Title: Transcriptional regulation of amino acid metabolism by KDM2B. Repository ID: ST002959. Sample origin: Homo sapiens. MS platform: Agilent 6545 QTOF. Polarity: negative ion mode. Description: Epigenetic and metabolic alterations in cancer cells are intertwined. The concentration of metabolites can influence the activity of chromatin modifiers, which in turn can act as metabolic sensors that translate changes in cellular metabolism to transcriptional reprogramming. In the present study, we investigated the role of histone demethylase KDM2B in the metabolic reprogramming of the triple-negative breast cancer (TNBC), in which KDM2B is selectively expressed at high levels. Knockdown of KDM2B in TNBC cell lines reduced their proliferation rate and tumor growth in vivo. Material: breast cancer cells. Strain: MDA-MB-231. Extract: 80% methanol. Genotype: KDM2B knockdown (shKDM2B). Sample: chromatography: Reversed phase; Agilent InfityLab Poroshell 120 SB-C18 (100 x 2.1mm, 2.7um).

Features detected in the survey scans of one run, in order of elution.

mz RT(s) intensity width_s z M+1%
513.9953 85 9.6e4 3 - -
276.0920 85 9.5e4 5 - -
978.9574 85 8.9e4 3 - -
933.0185 85 8.8e4 3 - -
781.5257 85 8.3e4 3 - -
507.4641 85 8.2e4 3 - -
376.0993 85 7.8e4 4 - -
742.4729 85 7.4e4 3 - -
495.9855 85 7.1e4 5 - -
542.8949 85 7.1e4 4 - -
590.1929 85 6.7e4 3 - -
616.0244 85 6.5e4 4 - -
517.1104 85 6.4e4 3 - -
574.9076 85 6.3e4 3 - -
633.9101 85 6.2e4 6 - -
437.9616 85 5.8e4 3 - -
629.9239 85 5.4e4 4 - -
547.4972 85 4.6e4 3 - -
655.8930 85 4.5e4 5 - -
578.5152 85 4.1e4 11 - -
263.0579 85 4.0e4 4 - -
620.9106 85 3.6e4 4 - -
463.9995 86 3.5e5 6 - -
517.9697 86 2.4e5 3 - -
175.0350 86 2.1e5 3 - -
287.9947 86 1.5e5 3 - -
891.0305 86 1.4e5 3 - -
869.0473 86 1.3e5 3 - -
595.9583 86 1.1e5 11 - -
954.9981 86 1.1e5 4 - -
601.0083 86 9.3e4 6 - -
639.0302 86 8.6e4 3 - -
649.9052 86 8.5e4 4 - -
976.9842 86 7.0e4 3 - -
699.4970 86 7.0e4 3 - -
518.4707 86 6.9e4 4 - -
998.9654 86 5.8e4 3 - -
695.9106 86 5.3e4 3 - -
529.4589 86 5.1e4 4 - -
638.0313 86 5.0e4 6 - -
